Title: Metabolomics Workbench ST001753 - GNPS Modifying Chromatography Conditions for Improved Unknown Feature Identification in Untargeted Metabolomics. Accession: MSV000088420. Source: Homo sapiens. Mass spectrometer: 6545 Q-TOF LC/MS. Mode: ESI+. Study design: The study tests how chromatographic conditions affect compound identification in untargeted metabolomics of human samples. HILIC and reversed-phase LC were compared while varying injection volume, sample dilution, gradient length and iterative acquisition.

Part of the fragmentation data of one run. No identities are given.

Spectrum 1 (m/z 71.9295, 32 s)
m/z = 42.035; 44.050; 53.038; 55.054; 55.935; 56.050; 57.057; 71.929
Intensity = 258; 402; 89; 248; 280; 433; 999; 444

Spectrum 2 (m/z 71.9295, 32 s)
m/z = 41.039; 42.035; 44.050; 55.054; 55.935; 55.957; 56.050; 57.058; 71.929
Intensity = 89; 999; 221; 524; 613; 84; 723; 781; 822

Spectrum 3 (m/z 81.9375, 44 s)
m/z = 40.026; 40.988; 54.041; 55.053; 79.051; 79.943
Intensity = 113; 999; 84; 77; 216; 68

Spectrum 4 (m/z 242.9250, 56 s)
m/z = 40.962; 80.950
Intensity = 693; 999

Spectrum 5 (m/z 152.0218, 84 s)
m/z = 56.051; 63.004; 83.009
Intensity = 96; 971; 999

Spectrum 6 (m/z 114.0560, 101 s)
m/z = 41.037; 44.048; 56.048; 58.027; 59.011; 60.043; 68.048; 86.058
Intensity = 53; 212; 999; 149; 132; 49; 52; 205

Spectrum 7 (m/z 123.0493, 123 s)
m/z = 51.017; 53.032; 67.047; 77.031; 78.026; 80.042; 95.041; 123.046
Intensity = 45; 74; 55; 999; 176; 595; 404; 317

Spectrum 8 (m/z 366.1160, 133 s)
m/z = 113.013; 143.025; 201.053; 202.062; 204.056; 246.066; 247.070; 268.087; 276.077; 286.097; 304.109; 322.118; 330.087; 348.097
Intensity = 50; 269; 284; 116; 388; 999; 47; 132; 68; 275; 140; 90; 194; 224

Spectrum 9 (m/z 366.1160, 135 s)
m/z = 113.014; 143.023; 173.031; 201.053; 202.060; 204.054; 246.065; 268.085; 276.076; 286.096; 304.106; 322.119; 330.086; 348.096
Intensity = 82; 350; 60; 201; 157; 444; 999; 143; 69; 287; 122; 134; 177; 307

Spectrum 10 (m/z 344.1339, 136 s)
m/z = 97.021; 107.042; 123.037; 127.031; 136.068; 143.049; 144.059; 148.068; 165.047; 182.073; 194.073; 280.109; 308.104; 326.115
Intensity = 85; 99; 85; 83; 315; 78; 108; 206; 278; 457; 247; 825; 999; 723

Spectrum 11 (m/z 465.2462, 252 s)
m/z = 84.068; 120.067; 129.088; 130.072; 144.062; 147.098; 172.056; 210.034; 274.102; 294.166; 319.124; 351.187; 430.193; 448.205
Intensity = 275; 999; 437; 197; 108; 688; 700; 97; 106; 426; 609; 377; 178; 892

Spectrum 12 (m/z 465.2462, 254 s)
m/z = 84.069; 120.067; 129.088; 130.072; 144.062; 147.098; 172.057; 210.036; 294.167; 319.125; 351.188; 430.195; 448.206; 449.209
Intensity = 253; 999; 387; 190; 133; 666; 790; 97; 317; 580; 357; 140; 805; 85

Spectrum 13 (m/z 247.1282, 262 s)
m/z = 55.044; 72.069; 84.032; 118.072; 130.036; 156.087; 184.081
Intensity = 44; 999; 516; 170; 101; 60; 132

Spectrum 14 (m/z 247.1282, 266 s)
m/z = 72.077; 84.040; 118.082; 130.045; 132.062; 156.097; 184.092; 230.097
Intensity = 999; 476; 210; 123; 45; 52; 256; 54

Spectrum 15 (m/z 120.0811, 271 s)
m/z = 77.038; 91.053; 93.068; 103.053; 120.079
Intensity = 486; 221; 114; 999; 356

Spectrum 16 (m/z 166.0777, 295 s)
m/z = 103.055; 109.050; 110.036; 120.081; 121.051; 135.030; 149.007; 149.046
Intensity = 198; 78; 145; 999; 48; 278; 74; 740

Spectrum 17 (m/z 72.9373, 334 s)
m/z = 42.034; 43.017; 44.050; 45.034; 53.039; 55.055; 55.935; 56.057; 56.966; 57.056; 58.041; 72.938
Intensity = 146; 70; 156; 63; 113; 150; 869; 202; 118; 90; 146; 999

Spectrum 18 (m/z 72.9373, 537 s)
m/z = 45.034; 55.935; 57.057; 72.937
Intensity = 137; 988; 88; 999

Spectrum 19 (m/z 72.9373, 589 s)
m/z = 43.018; 44.992; 45.033; 55.935; 56.051; 56.058; 72.937
Intensity = 67; 84; 128; 806; 45; 52; 999

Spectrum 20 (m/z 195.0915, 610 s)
m/z = 42.051; 69.064; 110.093; 138.090
Intensity = 97; 41; 159; 999

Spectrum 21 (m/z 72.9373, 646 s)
m/z = 41.040; 42.035; 45.034; 55.054; 55.935; 57.034; 57.057; 72.937
Intensity = 136; 41; 324; 28; 609; 34; 79; 999

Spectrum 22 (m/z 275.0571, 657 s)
m/z = 58.066; 59.050; 70.958; 99.079; 113.110; 114.984; 122.988; 130.979; 152.997; 155.015; 158.116; 158.974; 159.119; 166.874
Intensity = 106; 231; 143; 97; 86; 926; 89; 153; 114; 110; 118; 999; 192; 122

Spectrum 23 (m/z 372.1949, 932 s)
m/z = 70.065; 150.089; 207.181; 250.167; 251.173; 266.120; 283.146; 284.148; 355.110
Intensity = 71; 47; 49; 364; 121; 43; 999; 70; 85

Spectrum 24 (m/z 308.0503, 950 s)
m/z = 57.034; 140.021; 141.007; 152.025; 169.005; 170.036; 198.030; 199.033; 236.130; 263.116
Intensity = 46; 44; 81; 431; 225; 221; 999; 59; 143; 118

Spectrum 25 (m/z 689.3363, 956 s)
m/z = 129.064; 171.111; 259.089; 261.147; 269.154; 372.180; 401.195; 429.200; 519.232; 558.240; 579.551; 657.438; 671.315; 689.332
Intensity = 189; 223; 199; 202; 218; 195; 164; 961; 347; 903; 155; 209; 221; 999

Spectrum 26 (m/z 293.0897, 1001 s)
m/z = 43.019; 69.070; 121.103; 122.987; 134.987; 137.045; 177.000; 188.105; 188.999; 205.028; 231.978; 233.112; 275.175; 293.088
Intensity = 47; 49; 33; 31; 31; 604; 45; 37; 32; 107; 38; 33; 32; 999

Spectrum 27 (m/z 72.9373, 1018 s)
m/z = 40.027; 41.039; 42.034; 43.018; 44.050; 44.998; 45.034; 55.055; 55.935; 56.050; 57.058; 72.937
Intensity = 25; 24; 41; 43; 72; 33; 56; 73; 596; 49; 135; 999

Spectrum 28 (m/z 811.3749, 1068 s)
m/z = 121.084; 166.059; 225.098; 251.149; 606.326; 652.758; 662.262; 698.291; 738.712; 765.362; 783.374; 793.359; 794.371; 811.371
Intensity = 26; 27; 25; 28; 82; 29; 23; 39; 30; 34; 99; 376; 56; 999

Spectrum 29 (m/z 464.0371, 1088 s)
m/z = 149.071; 204.045; 282.124; 297.145; 320.135; 321.134; 328.110; 329.113; 350.092; 384.080; 446.324; 464.037
Intensity = 47; 63; 118; 185; 999; 64; 789; 99; 83; 199; 64; 178

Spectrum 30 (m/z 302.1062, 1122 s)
m/z = 136.075; 162.054; 200.104; 210.090; 214.087; 228.066; 228.104; 241.092; 242.080; 242.098; 256.098; 284.101
Intensity = 41; 118; 52; 55; 107; 43; 185; 49; 59; 93; 999; 92

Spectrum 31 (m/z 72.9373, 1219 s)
m/z = 42.034; 44.997; 45.034; 55.935; 57.058; 58.061; 72.937
Intensity = 29; 32; 102; 670; 119; 30; 999

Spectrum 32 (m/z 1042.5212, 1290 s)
m/z = 616.304; 634.322; 680.356; 781.383; 864.423; 882.431; 935.459; 936.450; 953.470; 954.474; 1024.505; 1029.014; 1037.752; 1042.517
Intensity = 10; 21; 10; 35; 17; 38; 35; 8; 73; 11; 18; 8; 9; 999

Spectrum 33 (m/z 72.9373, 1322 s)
m/z = 43.018; 44.997; 45.034; 55.054; 55.935; 57.057; 72.937
Intensity = 44; 61; 158; 68; 717; 36; 999

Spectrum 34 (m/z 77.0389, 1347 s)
m/z = 46.987; 51.023; 58.995
Intensity = 999; 654; 130

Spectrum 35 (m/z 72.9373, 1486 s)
m/z = 41.039; 45.034; 55.018; 55.054; 55.935; 57.057; 72.937
Intensity = 85; 88; 51; 109; 999; 155; 953

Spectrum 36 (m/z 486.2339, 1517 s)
m/z = 137.058; 141.020; 156.077; 161.059; 164.076; 177.089; 247.169; 257.152; 258.155; 270.197; 275.164; 276.169; 293.175; 422.086
Intensity = 127; 86; 47; 83; 72; 467; 231; 195; 76; 53; 999; 55; 128; 60

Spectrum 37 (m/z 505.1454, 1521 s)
m/z = 113.963; 154.989; 193.920; 234.945; 325.122; 343.134; 344.138; 384.163; 423.091; 424.096; 464.112
Intensity = 412; 178; 805; 245; 57; 671; 45; 65; 999; 95; 44

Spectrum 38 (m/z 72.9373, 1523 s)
m/z = 42.036; 44.050; 45.034; 55.935; 57.058; 72.937
Intensity = 30; 87; 103; 623; 90; 999

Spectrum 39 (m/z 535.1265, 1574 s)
m/z = 251.035; 253.015; 279.030; 295.027; 385.145; 387.124; 429.135; 430.137; 431.111; 455.115; 473.124; 475.100; 517.114; 518.116
Intensity = 366; 128; 100; 117; 95; 64; 999; 91; 133; 203; 481; 252; 583; 82

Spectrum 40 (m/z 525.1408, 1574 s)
m/z = 163.074; 185.095; 235.041; 241.080; 285.071; 286.074; 377.120; 421.108; 463.119; 465.098; 466.101; 481.137; 507.109; 508.110
Intensity = 126; 43; 173; 49; 479; 43; 62; 205; 181; 999; 80; 43; 277; 56

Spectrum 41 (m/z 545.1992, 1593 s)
m/z = 45.035; 86.095; 147.110; 148.003; 149.024; 240.936; 302.107; 323.160; 325.171; 369.166; 370.172; 481.730; 483.165; 545.198
Intensity = 24; 25; 17; 19; 14; 14; 27; 23; 55; 240; 19; 22; 21; 999

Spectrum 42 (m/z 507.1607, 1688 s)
m/z = 113.963; 154.989; 193.920; 234.946; 345.151; 425.107; 426.109
Intensity = 423; 269; 999; 274; 341; 450; 67

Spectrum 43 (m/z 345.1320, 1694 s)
m/z = 68.056; 73.064; 85.027; 95.085; 119.084; 131.086; 157.068; 159.114; 171.084; 203.029; 229.157; 273.224; 327.199; 345.137
Intensity = 189; 245; 189; 362; 319; 215; 226; 218; 384; 253; 207; 205; 254; 999

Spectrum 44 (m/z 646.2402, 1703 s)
m/z = 273.122; 305.149; 306.151; 646.238
Intensity = 121; 750; 42; 999

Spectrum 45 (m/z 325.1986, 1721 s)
m/z = 43.018; 83.086; 109.067; 111.117; 139.111; 159.077; 175.147; 193.996; 251.122; 263.183; 271.172; 289.198; 307.184; 325.200
Intensity = 249; 285; 199; 200; 232; 196; 315; 191; 192; 205; 196; 193; 234; 999

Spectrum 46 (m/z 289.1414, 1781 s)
m/z = 67.051; 81.067; 83.081; 85.009; 86.094; 97.096; 103.051; 137.047; 144.079; 163.068; 204.060; 242.243; 271.127; 289.138
Intensity = 71; 113; 96; 62; 160; 71; 69; 65; 65; 71; 178; 101; 76; 999

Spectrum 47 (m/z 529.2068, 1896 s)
m/z = 307.165; 353.171; 354.174; 469.163; 483.197; 529.204
Intensity = 61; 285; 27; 21; 19; 999

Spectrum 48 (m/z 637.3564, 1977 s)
m/z = 111.081; 197.077; 339.132; 461.322; 462.323; 619.319; 637.354
Intensity = 23; 29; 25; 569; 48; 26; 999

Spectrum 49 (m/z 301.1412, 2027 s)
m/z = 43.068; 67.069; 71.100; 91.070; 93.086; 105.087; 117.088; 119.103; 131.103; 143.103; 157.119; 171.023; 171.135; 189.034
Intensity = 160; 106; 103; 250; 116; 172; 150; 116; 143; 110; 191; 319; 102; 999

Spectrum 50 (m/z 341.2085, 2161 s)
m/z = 43.054; 93.071; 95.083; 97.098; 119.085; 151.146; 153.089; 231.199; 262.035; 263.070; 270.183; 277.211; 323.202; 341.205
Intensity = 233; 237; 220; 143; 192; 263; 161; 168; 157; 197; 286; 208; 315; 999

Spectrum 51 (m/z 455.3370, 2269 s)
m/z = 69.069; 83.084; 97.101; 125.059; 133.100; 135.115; 151.113; 245.226; 252.203; 279.231; 383.296; 401.303; 419.312; 437.322
Intensity = 504; 758; 758; 530; 675; 538; 703; 516; 521; 697; 850; 999; 697; 548

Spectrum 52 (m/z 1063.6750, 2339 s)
m/z = 104.107; 184.073; 502.329; 520.340; 521.342; 544.340; 545.341; 623.438; 647.439; 1063.674
Intensity = 50; 30; 6; 121; 7; 120; 6; 10; 9; 999

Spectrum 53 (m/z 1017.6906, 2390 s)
m/z = 104.107; 184.072; 478.328; 496.338; 497.341; 522.354; 523.358; 625.451; 991.667; 1017.688
Intensity = 35; 92; 6; 108; 6; 93; 8; 9; 5; 999

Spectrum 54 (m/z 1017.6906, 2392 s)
m/z = 104.107; 184.073; 478.328; 496.339; 497.340; 522.354; 523.356; 625.453; 1017.690
Intensity = 26; 95; 6; 122; 6; 98; 6; 10; 999

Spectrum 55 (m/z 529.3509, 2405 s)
m/z = 245.150; 289.176; 307.187; 308.191; 529.347
Intensity = 46; 206; 999; 58; 501

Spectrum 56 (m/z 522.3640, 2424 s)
m/z = 86.097; 104.108; 184.074; 504.345; 522.356
Intensity = 61; 982; 999; 155; 971

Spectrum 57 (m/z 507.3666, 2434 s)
m/z = 104.107; 184.072; 227.124; 337.235; 339.249; 340.250; 507.365
Intensity = 31; 11; 113; 14; 207; 12; 999

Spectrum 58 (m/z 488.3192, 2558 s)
m/z = 176.993; 195.002; 238.152; 245.150; 246.154; 247.166; 248.169; 263.160; 264.164; 265.176; 266.181; 427.259; 445.268; 446.273
Intensity = 156; 82; 54; 944; 843; 460; 376; 541; 515; 251; 204; 97; 999; 62

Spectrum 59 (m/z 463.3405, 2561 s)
m/z = 183.099; 211.129; 239.161; 247.165; 463.338
Intensity = 83; 69; 999; 212; 420

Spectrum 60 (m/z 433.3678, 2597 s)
m/z = 57.070; 71.086; 83.086; 85.101; 95.086; 97.101; 109.101; 133.101; 151.074; 167.068; 175.147; 397.346; 415.354; 433.363
Intensity = 289; 252; 289; 121; 243; 225; 214; 159; 376; 138; 123; 149; 999; 678
